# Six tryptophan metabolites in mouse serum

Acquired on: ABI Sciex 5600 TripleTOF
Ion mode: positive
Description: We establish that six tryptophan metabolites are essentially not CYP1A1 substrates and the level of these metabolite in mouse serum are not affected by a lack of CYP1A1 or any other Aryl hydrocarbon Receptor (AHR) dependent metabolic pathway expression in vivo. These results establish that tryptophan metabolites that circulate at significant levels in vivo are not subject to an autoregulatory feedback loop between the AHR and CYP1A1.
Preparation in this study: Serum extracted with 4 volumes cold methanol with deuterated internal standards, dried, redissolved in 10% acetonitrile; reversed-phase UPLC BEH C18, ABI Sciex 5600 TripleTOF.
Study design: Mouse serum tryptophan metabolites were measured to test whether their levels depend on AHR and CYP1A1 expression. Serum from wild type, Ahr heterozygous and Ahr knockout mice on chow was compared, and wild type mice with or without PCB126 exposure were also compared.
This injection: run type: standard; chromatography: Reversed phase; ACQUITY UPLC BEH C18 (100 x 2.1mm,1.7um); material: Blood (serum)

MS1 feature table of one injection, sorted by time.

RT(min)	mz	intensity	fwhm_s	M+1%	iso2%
16.53	876.5296	8.9e2	28	-	-
16.53	839.0458	7.5e2	18	-	-
16.53	759.5571	6.0e2	23	-	-
16.58	339.1859	8.2e2	10	-	-
16.58	395.7483	7.9e2	36	-	-
16.58	752.5410	7.6e2	31	-	-
16.58	815.0080	7.0e2	21	-	-
16.58	800.5393	4.1e2	26	-	-
16.62	406.3341	7.0e2	18	-	-
16.66	918.0867	7.2e2	23	-	-
16.66	217.1049	3.7e2	21	-	-
16.66	115.9633	3.0e2	10	-	-
16.71	213.1090	7.7e2	13	-	-
16.71	806.5519	6.4e2	21	-	-
16.75	825.6068	8.4e2	44	-	-
16.75	184.0721	7.3e2	28	-	-
16.75	852.0721	5.1e2	21	-	-
16.79	802.0459	8.8e2	49	-	-
16.84	886.5184	6.3e2	18	-	-
16.84	483.7262	4.7e2	18	-	-
16.88	416.7890	8.7e2	16	-	-
16.88	785.1160	7.8e2	28	-	-
16.92	353.1602	8.8e2	16	-	-
16.92	421.2695	8.7e2	18	-	-
16.92	124.0863	8.4e2	67	-	-
16.92	814.0548	8.2e2	21	-	-
16.92	378.3567	6.8e2	18	-	-
16.92	150.1292	5.5e2	23	-	-
16.97	250.1770	8.9e2	13	-	-
16.97	413.7811	8.4e2	31	-	-
16.97	371.3152	7.7e2	49	-	-
17.01	404.7901	8.7e2	57	-	-
17.01	754.5619	8.4e2	10	-	-
17.01	702.5404	7.3e2	21	-	-
17.01	858.6036	6.3e2	10	-	-
17.05	801.5664	8.9e2	18	-	-
17.05	386.7606	5.9e2	21	-	-
17.05	128.9605	3.7e2	44	-	-
17.10	835.0632	7.7e2	28	-	-
17.10	750.5350	7.6e2	16	-	-
17.10	821.5673	7.5e2	31	-	-
17.10	750.5997	7.2e2	21	-	-
17.10	433.2700	6.6e2	39	-	-
17.10	457.3488	5.2e2	28	-	-
17.10	424.2594	4.5e2	23	-	-
17.14	771.5684	8.0e2	21	-	-
17.14	742.4327	6.1e2	21	-	-
17.18	888.5061	3.7e2	18	-	-
17.18	128.1065	2.8e2	49	-	-
17.22	889.5253	8.9e2	13	-	-
17.22	801.5430	8.5e2	26	-	-
17.22	434.3039	6.2e2	13	-	-
17.27	791.5443	8.4e2	13	-	-
17.27	850.5524	8.3e2	8	-	-
17.27	362.1697	6.1e2	21	-	-
17.27	100.9565	3.9e2	41	-	-
17.31	859.5890	8.6e2	13	-	-
17.31	338.3414	6.9e2	39	-	-
17.31	140.9953	3.6e2	44	-	-
17.35	524.3660	7.0e2	18	-	-
17.40	809.0243	7.5e2	16	-	-
17.40	391.3350	6.9e2	18	-	-
17.44	800.5816	6.6e2	10	-	-
17.48	413.7753	8.1e2	18	-	-
17.48	860.5499	7.8e2	41	-	-
17.48	432.7582	6.5e2	16	-	-
17.48	764.5998	6.1e2	21	-	-
17.48	787.6825	4.9e2	21	-	-
17.48	391.2881	4.6e2	36	-	-
17.53	363.1602	7.6e2	26	-	-
17.53	773.6596	6.5e2	18	-	-
17.53	85.9405	6.3e2	34	-	-
17.53	823.6425	6.0e2	21	-	-
17.57	143.9594	7.5e2	18	-	-
17.57	804.5874	5.7e2	26	-	-
17.61	829.5561	8.0e2	34	-	-
17.61	777.5939	5.5e2	31	-	-
17.61	184.9852	4.3e2	16	-	-
17.66	862.6250	8.2e2	13	-	-
17.66	750.5988	6.6e2	34	-	-
17.66	305.2465	6.3e2	10	-	-
17.66	118.0864	4.4e2	31	-	-
17.70	420.2633	8.6e2	28	-	-
17.70	492.3443	8.4e2	31	-	-
17.70	99.9682	5.8e2	57	-	-
17.70	115.9632	4.9e2	34	-	-
17.74	217.1041	8.0e2	18	-	-
17.74	384.8216	6.1e2	23	-	-
17.79	825.6171	7.5e2	49	-	-
17.79	60.0442	6.5e2	16	-	-
17.83	876.5183	6.3e2	18	-	-
17.87	750.5513	8.5e2	23	-	-
17.87	226.1814	7.0e2	18	-	-
17.87	825.6344	6.7e2	18	-	-
17.87	909.5257	6.5e2	54	-	-
17.92	807.9956	8.0e2	36	-	-
17.92	872.5547	7.2e2	21	-	-
17.92	773.6501	6.7e2	18	-	-
17.96	897.1181	8.0e2	10	-	-
17.96	184.0713	4.7e2	13	-	-
17.96	145.9538	3.7e2	18	-	-
17.96	128.1047	3.0e2	10	-	-
18.00	339.1839	8.4e2	21	-	-
18.00	719.5817	5.6e2	21	-	-
18.00	90.5068	4.9e2	54	-	-
18.04	100.9549	3.1e2	47	-	-
18.09	791.6341	8.5e2	13	-	-
18.09	406.8347	5.2e2	34	-	-
18.09	100.9573	2.8e2	36	-	-
18.13	802.5763	7.3e2	16	-	-
18.13	150.1291	4.0e2	52	-	-
18.17	577.5191	8.7e2	41	-	-
18.17	839.6064	8.0e2	13	-	-
18.17	195.1004	7.3e2	49	-	-
18.17	628.5349	6.8e2	18	-	-
18.17	118.0858	4.5e2	23	-	-
18.17	162.0748	2.6e2	26	-	-
18.22	839.5477	8.8e2	13	-	-
18.22	718.5771	6.4e2	26	-	-
18.22	830.5813	5.6e2	18	-	-
18.22	90.5064	5.6e2	18	-	-
18.22	70.9912	2.2e2	31	-	-
18.26	898.1523	8.8e2	28	-	-
18.26	777.6042	4.7e2	16	-	-
18.26	390.0104	2.5e2	31	-	-
18.30	384.3231	8.1e2	26	-	-
18.30	471.7272	6.3e2	28	-	-
18.35	828.6096	8.3e2	21	-	-
18.35	480.4185	5.2e2	23	-	-
18.39	136.1111	2.7e2	18	-	-
18.48	391.3372	8.7e2	26	-	-
18.48	446.7598	4.0e2	18	-	-
18.56	338.1705	8.4e2	49	-	-
18.56	871.8859	8.4e2	10	-	-
18.56	98.0005	4.2e2	36	-	-
18.56	90.5066	2.7e2	13	-	-
18.61	849.5612	8.5e2	16	-	-
18.61	806.5590	8.3e2	23	-	-
18.61	458.3522	7.3e2	23	-	-
18.61	406.3480	6.9e2	13	-	-
18.61	933.5021	6.7e2	16	-	-
18.65	126.9613	8.7e2	49	-	-
18.65	108.0801	5.1e2	13	-	-
18.65	118.0863	5.0e2	16	-	-
18.65	742.4321	4.2e2	34	-	-
18.69	795.6151	8.4e2	18	-	-
18.69	749.5873	6.8e2	16	-	-
18.69	145.9553	4.5e2	13	-	-
18.74	861.0523	8.9e2	31	-	-
18.74	228.1951	8.0e2	26	-	-
18.74	441.2125	7.4e2	18	-	-
18.74	764.5940	7.0e2	18	-	-
18.74	143.9594	7.0e2	13	-	-
18.74	817.8415	6.6e2	34	-	-
18.78	213.1075	4.7e2	16	-	-
18.78	387.5680	4.2e2	16	-	-
18.78	385.6135	1.0e2	26	-	-
18.82	384.3266	8.2e2	36	-	-
18.82	128.1066	3.9e2	18	-	-
18.86	446.2661	6.3e2	23	-	-
18.86	390.0087	3.2e2	34	-	-
18.86	99.9696	1.6e2	16	-	-
18.91	790.5370	7.0e2	26	-	-
18.91	78.9979	4.5e2	39	-	-
18.91	384.5200	2.4e2	23	-	-
18.95	217.1058	6.3e2	28	-	-
18.95	150.1258	4.9e2	31	-	-
18.95	108.0813	3.3e2	31	-	-
18.99	184.0738	8.0e2	31	-	-
18.99	182.9613	7.6e2	21	-	-
18.99	387.8459	3.4e2	47	-	-
19.08	833.6406	8.6e2	13	-	-
19.08	366.1374	5.1e2	21	-	-
19.08	70.9904	3.6e2	13	-	-
19.12	842.4108	6.3e2	13	-	-
19.17	423.2654	6.9e2	16	-	-
19.17	441.2103	6.1e2	21	-	-
19.17	846.5493	5.4e2	16	-	-
19.17	420.2601	5.4e2	26	-	-
19.17	353.1539	4.9e2	10	-	-
19.17	815.5905	4.8e2	16	-	-
19.17	84.9953	3.4e2	28	-	-
19.17	866.5484	3.4e2	18	-	-
19.17	90.5072	1.8e2	16	-	-
19.21	420.2659	8.8e2	62	-	-
19.21	335.1266	5.7e2	16	-	-
19.21	100.9572	4.4e2	18	-	-
19.21	137.9639	1.4e2	18	-	-
19.25	158.0036	3.0e2	8	-	-
19.25	334.1597	2.7e2	10	-	-
19.25	62.8661	1.2e2	26	-	-
19.30	903.5265	3.3e2	8	-	-
19.30	309.2058	2.6e2	18	-	-
19.30	171.0974	2.0e2	10	-	-
19.30	185.1147	1.7e2	16	-	-
19.43	239.0882	1.4e2	23	-	-
19.43	184.8852	1.3e2	16	-	-
19.43	135.9263	1.0e2	21	-	-
19.47	353.8337	4.3e2	13	-	-
19.47	312.8069	4.0e2	13	-	-
19.47	331.8851	3.6e2	18	-	-
19.47	429.7338	3.3e2	10	-	-
19.47	313.8118	3.3e2	16	-	-
19.47	290.8584	3.0e2	26	-	-
19.47	420.7111	2.3e2	16	-	-
19.47	210.8870	1.8e2	10	-	-
19.47	362.8070	1.7e2	13	-	-
19.47	196.8858	1.2e2	10	-	-
19.47	332.8839	9.5e1	18	-	-
19.47	189.8629	9.4e1	13	-	-
19.51	212.8809	8.4e2	16	-	-
19.51	242.8852	6.2e2	23	-	-
19.51	425.7637	4.3e2	8	-	-
19.51	392.2825	3.2e2	26	-	-
19.51	368.8398	2.7e2	21	-	-
19.51	245.0773	2.1e2	23	-	-
19.51	354.8329	1.9e2	10	-	-
19.51	226.9095	1.7e2	18	-	-
19.51	245.8550	1.6e2	21	-	-
19.51	279.0951	1.4e2	21	-	-
19.51	163.0769	1.3e2	21	-	-
19.51	145.9542	1.3e2	13	-	-
19.51	386.1504	1.1e2	23	-	-
19.51	319.7808	8.9e1	10	-	-
19.56	253.9075	3.5e2	28	-	-
19.56	329.8090	2.9e2	28	-	-
19.56	285.8231	2.3e2	16	-	-
19.56	254.9120	2.3e2	18	-	-
19.56	166.8979	1.1e2	16	-	-
19.60	295.8519	6.1e2	23	-	-
19.60	150.9312	1.7e2	18	-	-
19.60	118.9368	1.5e2	10	-	-
19.60	252.8287	1.5e2	21	-	-
19.60	403.8083	1.2e2	16	-	-
19.64	508.7101	2.6e2	16	-	-
19.64	492.8166	2.6e2	18	-	-
19.64	613.6397	1.9e2	16	-	-
19.64	155.0021	1.7e2	16	-	-
19.64	162.6285	1.6e2	18	-	-
19.64	229.8825	1.4e2	18	-	-
19.68	498.6847	1.8e2	10	-	-
19.68	596.6371	1.8e2	16	-	-
19.68	391.7850	1.6e2	23	-	-
19.68	140.9914	1.2e2	21	-	-
19.68	550.6604	1.2e2	23	-	-
19.73	331.8130	2.4e2	21	-	-
19.73	433.7278	2.1e2	23	-	-
19.73	441.7592	2.0e2	16	-	-
19.73	277.8866	2.0e2	10	-	-
19.73	497.7165	1.3e2	26	-	-
19.77	282.3361	3.0e2	16	-	-
19.81	445.7518	1.9e2	26	-	-
